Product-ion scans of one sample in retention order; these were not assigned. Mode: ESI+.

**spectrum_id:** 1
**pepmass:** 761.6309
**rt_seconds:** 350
Ion m/z  height
184.0713  228
185.0732  14
703.5706  999
761.6245  145
$$$$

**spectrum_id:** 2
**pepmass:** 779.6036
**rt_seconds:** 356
Ion m/z  height
146.9808  21
184.0727  329
574.4918  28
595.4705  32
596.4724  187
719.4614  15
720.4659  237
761.6012  11
777.0494  13
777.1121  13
779.6022  999
$$$$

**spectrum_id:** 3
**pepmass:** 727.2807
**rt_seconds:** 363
Ion m/z  height
146.9821  28
184.0708  47
544.5077  466
544.5549  35
586.4932  82
586.5150  24
667.4598  22
668.4993  999
725.2322  28
$$$$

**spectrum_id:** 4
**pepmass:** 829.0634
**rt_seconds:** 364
Ion m/z  height
146.9824  63
184.0718  104
623.5037  161
624.4863  51
624.5144  70
645.4877  743
646.4876  812
769.4718  626
769.5407  81
770.4853  999
770.5401  49
829.0513  157
$$$$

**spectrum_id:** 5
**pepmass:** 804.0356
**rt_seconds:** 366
Ion m/z  height
86.1041  24
146.9808  70
184.0706  48
184.0853  17
184.0939  26
185.0680  44
413.2717  20
599.4966  157
599.5271  63
621.4847  853
743.0815  17
745.4788  999
769.4846  36
783.5651  90
783.5947  18
804.0450  200
$$$$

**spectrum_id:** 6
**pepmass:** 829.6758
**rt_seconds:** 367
Ion m/z  height
184.0719  48
624.5064  99
645.4894  136
646.4887  924
769.4767  100
770.4832  999
826.9152  38
829.6694  116
$$$$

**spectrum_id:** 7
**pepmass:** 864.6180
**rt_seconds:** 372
Ion m/z  height
184.0725  262
184.0946  16
478.3279  20
526.3351  81
598.5165  15
608.3255  31
761.4401  29
763.5973  17
782.5659  108
804.5465  74
804.5793  30
806.5724  999
814.5802  24
829.5756  48
832.5520  30
846.6343  495
846.6852  59
861.7969  24
$$$$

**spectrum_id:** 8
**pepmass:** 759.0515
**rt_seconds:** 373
Ion m/z  height
86.0974  28
124.9993  64
166.0618  12
184.0724  999
185.0747  83
496.3388  18
756.1490  36
757.1473  28
$$$$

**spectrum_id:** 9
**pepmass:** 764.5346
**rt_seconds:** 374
Ion m/z  height
313.2733  11
579.5352  445
623.5037  999
764.5268  808
$$$$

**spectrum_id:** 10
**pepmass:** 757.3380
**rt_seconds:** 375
Ion m/z  height
124.9963  18
184.0729  999
185.0759  165
472.2913  17
$$$$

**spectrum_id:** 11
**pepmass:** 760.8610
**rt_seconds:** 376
Ion m/z  height
86.0975  22
124.9994  52
184.0724  999
185.0754  406
186.0769  171
758.1464  74
$$$$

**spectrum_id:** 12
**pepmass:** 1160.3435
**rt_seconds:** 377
Ion m/z  height
184.0704  56
575.5012  26
597.4927  32
721.4754  130
722.4861  111
758.5696  297
758.5927  24
758.6371  42
759.5847  124
780.5580  999
781.5572  618
781.5957  27
782.5684  411
782.6018  114
804.5419  188
804.5790  139
805.5601  56
1160.3326  999
$$$$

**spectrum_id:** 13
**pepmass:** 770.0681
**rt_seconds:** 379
Ion m/z  height
184.0738  552
185.0772  25
478.3346  34
502.3298  78
503.3327  25
575.5010  32
576.5150  33
579.5299  50
580.5394  301
580.5864  19
581.5413  242
597.4859  154
598.4895  126
721.4828  207
722.4902  135
758.5695  999
759.5759  871
770.0577  326
$$$$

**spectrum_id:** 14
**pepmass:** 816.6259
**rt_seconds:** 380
Ion m/z  height
184.0722  155
758.5687  999
$$$$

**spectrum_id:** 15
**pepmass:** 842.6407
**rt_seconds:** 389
Ion m/z  height
184.0726  118
759.5732  19
782.0903  11
784.5848  999
842.6355  212
$$$$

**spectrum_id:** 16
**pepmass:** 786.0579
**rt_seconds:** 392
Ion m/z  height
86.0975  16
124.9995  35
184.0732  999
185.0762  196
186.0773  32
783.0834  28
784.0834  21
$$$$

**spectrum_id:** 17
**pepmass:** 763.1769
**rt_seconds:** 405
Ion m/z  height
184.0725  999
185.0759  393
186.0769  249
761.1591  43
$$$$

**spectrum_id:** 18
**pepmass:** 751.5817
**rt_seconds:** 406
Ion m/z  height
203.1795  41
269.2281  33
292.3023  33
293.3042  42
361.2748  813
362.2781  999
364.2635  101
365.2629  55
387.2921  197
388.2952  239
390.2773  612
391.2831  639
484.2894  36
485.2886  96
609.5237  62
610.5302  725
733.5387  140
$$$$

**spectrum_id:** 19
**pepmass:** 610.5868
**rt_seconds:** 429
Ion m/z  height
59.0639  147
264.2613  12
311.2647  48
312.2638  55
313.2633  84
337.2843  26
338.2779  59
339.2781  27
355.0693  14
369.3555  55
516.5400  11
534.5475  35
535.5352  12
543.5609  23
575.4860  146
575.5130  89
593.5122  64
610.5835  999
$$$$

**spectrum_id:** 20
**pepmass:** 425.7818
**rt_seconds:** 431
Ion m/z  height
323.2213  182
345.2104  999
$$$$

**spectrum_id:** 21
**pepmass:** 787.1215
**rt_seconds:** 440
Ion m/z  height
86.0961  13
124.9992  27
184.0729  999
185.0759  161
186.0781  30
768.6411  15
769.6445  15
784.1683  10
$$$$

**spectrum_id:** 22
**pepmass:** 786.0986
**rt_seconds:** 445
Ion m/z  height
86.0975  12
124.9995  21
184.0727  999
185.0758  39
767.6545  14
768.6422  11
784.0837  17
$$$$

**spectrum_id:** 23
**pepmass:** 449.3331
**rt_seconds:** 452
Ion m/z  height
59.0636  295
86.1013  44
162.9479  158
222.0205  44
250.2533  149
410.3131  227
419.3109  999
449.3282  188
$$$$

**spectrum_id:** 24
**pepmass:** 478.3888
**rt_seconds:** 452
Ion m/z  height
88.1129  999
223.0811  25
266.9989  13
357.9100  16
478.3948  651
$$$$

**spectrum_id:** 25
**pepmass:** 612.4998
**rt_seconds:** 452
Ion m/z  height
311.2584  157
312.2627  155
313.2645  122
314.2696  90
315.2795  52
337.2708  41
338.2755  76
339.2859  129
340.2931  141
340.3185  40
341.2921  145
355.0641  70
357.0622  69
369.3521  814
575.5027  38
577.5112  999
595.5375  38
612.4990  128
$$$$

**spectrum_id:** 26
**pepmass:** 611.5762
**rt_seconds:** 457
Ion m/z  height
263.2371  12
264.2440  12
311.2576  30
312.2615  29
313.2731  173
314.2758  182
337.2747  127
338.2778  147
339.2912  36
340.2945  37
576.5068  999
594.5192  45
$$$$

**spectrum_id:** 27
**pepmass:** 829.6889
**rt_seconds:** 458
Ion m/z  height
184.0719  999
648.6209  35
649.6325  431
666.6422  114
667.6448  719
811.6789  85
821.6353  42
822.6499  102
827.0577  39
$$$$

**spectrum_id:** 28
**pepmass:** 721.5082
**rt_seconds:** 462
Ion m/z  height
59.0627  137
133.0926  15
184.0730  174
369.3566  279
370.3462  229
579.5292  318
580.5209  291
580.5452  999
$$$$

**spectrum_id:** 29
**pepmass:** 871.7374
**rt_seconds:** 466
Ion m/z  height
184.0724  147
811.6485  20
812.5519  19
813.6834  999
871.7350  135
$$$$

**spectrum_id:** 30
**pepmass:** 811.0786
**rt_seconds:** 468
Ion m/z  height
184.0728  271
264.2684  36
587.5946  42
605.6096  31
626.5908  112
627.5245  25
627.5901  642
628.5836  70
630.6259  92
750.5771  93
751.5808  999
752.5846  207
792.6768  132
793.6753  48
$$$$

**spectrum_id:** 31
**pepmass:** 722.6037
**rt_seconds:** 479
Ion m/z  height
135.1142  15
147.1149  23
161.1322  22
243.2107  20
301.2172  52
319.2282  19
367.3371  23
369.3512  999
423.3093  49
449.3224  20
577.5224  21
581.5392  35
587.4818  24
603.5373  79
607.5657  63
669.5603  236
687.5722  151
722.5995  653
$$$$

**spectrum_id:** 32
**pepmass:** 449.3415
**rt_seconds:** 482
Ion m/z  height
59.0640  323
419.3285  93
419.8011  62
428.8007  31
449.3420  999
$$$$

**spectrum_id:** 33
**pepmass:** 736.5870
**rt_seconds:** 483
Ion m/z  height
147.1160  21
161.1330  20
243.2104  22
315.2007  21
333.2022  64
351.2177  51
369.3504  707
379.3124  24
431.2863  19
437.3218  108
437.3435  36
463.3293  27
463.3465  43
577.5067  29
603.5383  206
701.5655  79
719.5679  188
736.5969  999
$$$$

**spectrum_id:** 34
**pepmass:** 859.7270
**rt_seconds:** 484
Ion m/z  height
125.0000  16
184.0724  312
679.6484  12
697.6564  13
801.6820  999
824.6469  14
837.6779  14
841.6982  29
842.6703  14
842.7031  14
857.0261  18
$$$$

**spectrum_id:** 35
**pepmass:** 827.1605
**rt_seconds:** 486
Ion m/z  height
125.0006  26
184.0726  999
185.0729  55
185.1053  14
640.6017  115
640.6345  16
643.6129  55
764.5861  83
764.6433  33
767.5634  29
767.5946  14
767.6139  23
809.7045  47
823.6576  63
823.6929  48
825.0345  54
825.1446  24
827.1544  464
$$$$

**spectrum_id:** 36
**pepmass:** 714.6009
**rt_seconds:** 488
Ion m/z  height
147.1177  29
165.1771  22
175.1543  25
203.1774  21
211.1281  20
217.1913  23
233.2127  26
243.2057  26
287.2623  20
329.2215  41
339.2804  25
369.3528  999
371.3572  50
415.3235  43
679.5718  83
696.5832  20
697.5945  150
714.6045  768
$$$$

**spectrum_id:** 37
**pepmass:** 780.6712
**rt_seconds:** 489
Ion m/z  height
146.9827  13
250.2550  27
264.2705  61
339.2834  19
481.3436  14
481.3857  31
489.3861  12
507.3622  19
575.5082  33
597.4883  112
600.5976  26
600.6203  22
602.6378  12
603.5254  23
618.6075  18
721.4783  145
745.6397  57
780.6622  999
$$$$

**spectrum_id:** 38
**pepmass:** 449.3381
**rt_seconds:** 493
Ion m/z  height
59.0624  740
366.1637  365
419.3325  174
449.3340  999
$$$$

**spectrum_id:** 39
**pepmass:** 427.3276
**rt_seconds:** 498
Ion m/z  height
86.0934  14
118.9216  8
121.1014  18
162.9468  146
184.0712  22
185.1151  75
222.0147  28
264.2674  131
295.1979  21
308.2123  13
315.1732  10
315.2509  10
382.1783  11
383.1695  12
406.3390  16
418.3189  240
418.8269  15
427.3281  999
$$$$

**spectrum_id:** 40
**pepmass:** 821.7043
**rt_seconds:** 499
Ion m/z  height
184.0708  6
608.6237  10
638.5737  7
638.6429  76
762.5531  6
762.6361  215
819.0883  12
821.7084  999
$$$$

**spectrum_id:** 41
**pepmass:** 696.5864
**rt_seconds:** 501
Ion m/z  height
135.1164  14
147.1181  22
161.1332  18
175.1454  18
203.1796  15
215.1808  14
243.2118  20
275.1985  15
293.2104  44
367.3343  15
369.3529  645
399.3223  19
579.5259  17
580.5239  14
581.5417  162
661.5626  88
678.5726  17
696.5967  999
$$$$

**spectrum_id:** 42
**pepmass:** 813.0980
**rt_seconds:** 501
Ion m/z  height
184.0730  228
252.2690  25
264.2698  328
265.2680  29
282.2813  18
368.3835  19
602.6213  22
614.6241  124
615.6202  21
615.6416  17
616.6309  28
632.6360  464
633.6396  125
650.6312  52
650.6564  24
792.1559  16
794.6920  999
795.6903  318
$$$$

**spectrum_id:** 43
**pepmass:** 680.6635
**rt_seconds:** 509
Ion m/z  height
277.2124  125
295.2278  197
369.3515  999
381.3005  246
383.3157  599
435.3368  138
437.3634  142
463.3709  190
463.3909  144
491.4136  176
493.4300  218
519.4424  204
547.4756  228
551.3270  125
663.4519  453
663.4751  126
663.5634  468
680.6664  279
$$$$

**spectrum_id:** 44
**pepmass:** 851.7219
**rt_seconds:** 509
Ion m/z  height
184.0730  28
668.6299  454
792.6210  999
$$$$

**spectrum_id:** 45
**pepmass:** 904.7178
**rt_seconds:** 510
Ion m/z  height
184.0723  251
277.2151  82
489.3574  145
491.3769  56
531.4042  48
575.5011  633
577.5187  56
587.4661  127
589.4801  414
613.4828  715
615.4974  154
745.5979  610
755.6223  67
769.6296  37
851.7136  230
869.7249  999
886.7523  65
887.7399  33
$$$$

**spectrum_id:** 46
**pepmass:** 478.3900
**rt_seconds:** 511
Ion m/z  height
88.1134  999
371.0958  23
427.8317  61
478.3853  742
$$$$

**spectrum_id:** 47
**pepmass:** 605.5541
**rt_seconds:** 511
Ion m/z  height
95.0846  6
224.2337  8
225.2424  13
236.2355  110
237.2421  72
247.2362  7
250.2453  9
251.2511  8
254.2524  23
255.2450  11
264.2682  33
265.2708  45
293.2050  10
369.3506  9
575.6199  9
587.5979  53
603.7076  22
605.5568  999
$$$$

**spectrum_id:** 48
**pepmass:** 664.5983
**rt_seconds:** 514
Ion m/z  height
147.1143  51
277.2158  97
278.2217  50
280.2931  42
295.2274  141
296.2287  129
368.3377  43
369.3504  639
370.3528  999
478.4500  97
550.4695  58
616.6390  47
628.6185  46
629.5311  127
629.5776  51
646.5667  110
646.6437  411
647.5461  45
$$$$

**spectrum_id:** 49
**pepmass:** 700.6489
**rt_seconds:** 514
Ion m/z  height
135.1160  24
147.1151  37
148.1174  28
161.1305  28
162.1335  26
243.2113  32
277.2141  25
278.2166  33
295.2283  55
296.2295  69
331.1886  23
369.3497  557
370.3545  999
371.3572  802
582.5062  26
602.5251  35
665.5746  266
682.6061  71
$$$$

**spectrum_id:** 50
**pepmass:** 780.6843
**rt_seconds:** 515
Ion m/z  height
100.1129  55
334.1844  29
351.1823  50
352.1924  48
475.3328  28
479.3389  60
481.3541  39
481.3822  131
493.3824  31
507.4046  163
575.5015  37
591.5312  36
597.4825  103
597.5073  43
605.5460  45
721.4798  179
745.6267  51
780.6763  999
$$$$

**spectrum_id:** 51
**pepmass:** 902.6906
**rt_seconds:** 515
Ion m/z  height
184.0714  303
275.2011  57
293.2099  386
549.4688  61
549.5055  55
575.5023  999
587.4548  80
603.4587  746
605.4780  791
613.4752  71
628.4642  61
629.4741  939
631.4947  875
631.5569  72
697.6284  73
843.6150  339
867.7024  249
885.7155  352
$$$$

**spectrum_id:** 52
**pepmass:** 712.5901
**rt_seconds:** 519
Ion m/z  height
135.1169  17
147.1162  36
161.1337  34
175.1503  36
243.2128  26
245.2233  19
257.2314  38
259.2433  39
273.2608  20
287.2761  24
309.2040  27
327.2206  18
369.3518  999
370.3525  29
383.3663  93
677.5774  26
677.6219  35
712.5923  740
$$$$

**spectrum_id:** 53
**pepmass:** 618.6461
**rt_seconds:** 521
Ion m/z  height
238.2526  13
250.2516  159
252.2667  115
264.2688  999
268.2658  22
282.2786  171
354.3714  30
588.6125  74
600.6093  277
616.6616  13
$$$$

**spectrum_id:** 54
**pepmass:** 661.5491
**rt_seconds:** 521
Ion m/z  height
173.0942  35
369.3512  5
381.3163  103
433.3280  13
439.3929  8
461.3635  8
467.3946  10
517.4261  14
658.5967  5
658.6266  11
661.5424  999
$$$$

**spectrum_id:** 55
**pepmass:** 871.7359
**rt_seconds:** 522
Ion m/z  height
184.0723  34
277.2165  25
313.2710  7
491.4079  7
577.5179  93
589.4810  108
597.4850  7
615.5006  182
747.6141  15
757.6324  13
853.7164  23
853.7469  16
854.6885  6
871.7241  999
$$$$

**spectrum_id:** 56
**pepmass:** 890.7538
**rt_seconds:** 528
Ion m/z  height
293.2121  339
563.5064  582
577.5081  29
578.5216  36
591.4607  658
591.5210  47
599.4958  38
603.4571  31
605.4781  328
616.4913  28
617.4755  453
619.4907  77
631.4951  999
808.5938  40
855.7330  406
873.7317  530
887.8821  31
$$$$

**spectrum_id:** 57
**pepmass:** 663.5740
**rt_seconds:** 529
Ion m/z  height
159.1217  22
161.1314  22
262.2531  49
263.2555  22
277.2135  31
369.3516  217
381.3455  25
439.2040  26
451.4317  24
477.4340  74
495.2612  52
495.2805  29
549.4867  24
607.3929  82
627.6015  30
645.5583  129
645.6398  262
663.5673  999
$$$$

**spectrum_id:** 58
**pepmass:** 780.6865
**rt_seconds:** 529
Ion m/z  height
100.1133  18
102.1280  139
146.9807  16
222.0514  13
293.2009  14
293.2165  9
369.3528  67
524.3215  11
575.5026  24
597.4872  80
721.4688  65
721.5132  21
745.5876  10
745.6193  39
745.6699  9
762.7774  12
778.1210  9
780.6813  999
$$$$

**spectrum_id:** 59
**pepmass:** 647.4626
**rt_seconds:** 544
Ion m/z  height
264.2675  46
265.2710  32
277.2137  8
278.2820  37
279.2875  30
282.2768  7
292.3037  6
347.1784  16
369.3491  19
370.3544  21
371.3463  6
371.3643  11
441.2926  39
591.3989  17
629.6315  14
629.6533  29
645.3831  8
647.4589  999
$$$$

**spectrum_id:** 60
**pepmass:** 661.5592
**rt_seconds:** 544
Ion m/z  height
147.1127  30
189.1624  29
215.1833  26
217.1922  15
275.1897  70
277.2067  35
293.2083  93
295.2276  31
346.3276  60
346.3460  53
360.3518  94
360.3829  54
367.3380  14
369.3485  313
381.3130  154
626.6102  999
629.4283  25
643.6483  57
$$$$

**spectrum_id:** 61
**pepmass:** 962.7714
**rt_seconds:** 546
Ion m/z  height
309.2181  59
337.2651  25
339.2807  29
599.5007  188
601.5168  852
603.5375  24
615.4838  26
623.4998  42
623.5276  38
625.5010  93
625.5320  166
627.5398  28
645.4900  37
647.4952  66
927.7432  999
944.7614  24
$$$$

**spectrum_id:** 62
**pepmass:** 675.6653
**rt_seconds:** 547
Ion m/z  height
360.3524  202
640.6298  999
658.6438  23
675.6644  149
$$$$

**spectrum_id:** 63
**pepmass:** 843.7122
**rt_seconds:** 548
Ion m/z  height
151.1109  9
179.1425  7
184.0742  46
249.2146  10
277.2165  107
549.4912  228
551.5091  8
561.4502  113
575.5007  9
587.4664  234
589.4853  140
615.5002  203
719.5764  7
719.6061  7
825.5795  13
825.7289  12
841.0458  10
843.7136  999
$$$$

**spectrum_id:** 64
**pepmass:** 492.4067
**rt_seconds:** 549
Ion m/z  height
102.1266  999
149.0197  42
175.1133  15
251.0399  42
307.1101  92
363.1715  307
418.4502  23
419.2279  191
419.2498  47
475.2800  17
475.3069  219
492.4065  547
$$$$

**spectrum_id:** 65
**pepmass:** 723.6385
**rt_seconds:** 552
Ion m/z  height
59.0629  105
175.1511  14
319.2169  14
320.2401  32
338.2465  14
369.3495  142
370.3545  70
370.3737  9
423.3452  11
551.3211  42
607.3854  19
607.4115  13
608.5826  19
663.4263  30
663.4606  53
663.4800  20
688.5575  10
723.6396  999
$$$$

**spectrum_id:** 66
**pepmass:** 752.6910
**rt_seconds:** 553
Ion m/z  height
74.0965  5
88.0838  6
88.1128  231
365.1518  10
366.1620  17
367.3241  6
369.3462  59
384.1621  8
611.5371  21
647.5529  5
752.6915  999
$$$$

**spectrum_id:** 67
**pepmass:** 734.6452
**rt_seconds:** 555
Ion m/z  height
175.1450  9
184.0724  112
257.2315  9
303.2346  24
365.1971  18
365.2133  33
367.3360  27
369.3521  322
461.3639  18
495.4465  33
551.4958  55
551.5234  14
671.5644  12
671.5930  15
674.5560  12
699.6630  12
716.6410  33
734.6436  999
$$$$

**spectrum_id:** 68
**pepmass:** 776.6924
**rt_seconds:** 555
Ion m/z  height
88.1126  126
184.0741  15
360.3579  8
496.2726  9
577.4955  9
577.5213  29
640.6245  105
675.6676  11
716.5668  6
758.5873  8
758.6346  9
759.5906  8
774.2010  6
776.6888  999
$$$$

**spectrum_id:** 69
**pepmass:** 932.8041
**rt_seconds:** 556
Ion m/z  height
88.1128  9
184.0726  8
275.2020  6
293.2107  55
517.3845  5
577.5098  22
603.5461  7
605.4777  50
605.5483  162
615.4967  10
631.4931  242
633.5077  266
641.5148  5
659.5226  80
879.7576  6
897.7565  41
915.7633  111
932.7946  999
$$$$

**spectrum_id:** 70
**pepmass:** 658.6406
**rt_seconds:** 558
Ion m/z  height
360.3503  114
369.3591  18
441.3728  10
640.6282  999
658.6461  136
$$$$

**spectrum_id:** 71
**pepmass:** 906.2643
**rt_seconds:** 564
Ion m/z  height
221.0850  31
281.0524  33
285.2243  15
295.0992  37
341.0127  31
341.0272  20
355.0680  106
429.0890  164
503.1130  39
577.1088  17
578.5163  29
589.4865  17
603.5317  25
604.5421  44
615.4980  40
623.4976  28
903.9180  30
906.2595  999
$$$$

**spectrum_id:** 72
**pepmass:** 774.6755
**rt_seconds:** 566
Ion m/z  height
88.1128  106
184.0724  33
262.2496  7
369.3714  8
518.4864  23
689.5621  9
689.6010  6
712.5668  32
732.6223  9
756.7269  12
756.7870  9
772.2666  6
774.6737  999
$$$$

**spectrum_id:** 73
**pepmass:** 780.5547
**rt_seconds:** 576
Ion m/z  height
146.9821  17
184.0712  20
221.0463  12
222.0479  12
223.0472  19
369.3527  15
462.3055  11
475.3379  22
597.4551  19
597.4862  71
721.4828  106
727.6136  15
744.4464  14
745.6259  152
763.6265  17
763.6511  16
769.6414  23
780.5518  999
$$$$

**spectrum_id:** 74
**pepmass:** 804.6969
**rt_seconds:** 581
Ion m/z  height
413.2666  19
505.4240  52
507.4433  178
509.4524  21
519.4445  35
522.5236  68
533.4543  62
545.4522  73
547.4812  20
559.4698  24
561.4893  75
573.4891  48
587.5103  23
601.5187  45
745.4801  19
786.7725  33
787.6800  39
804.7082  999
$$$$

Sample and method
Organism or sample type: Homo sapiens
Material: plasma
Dataset: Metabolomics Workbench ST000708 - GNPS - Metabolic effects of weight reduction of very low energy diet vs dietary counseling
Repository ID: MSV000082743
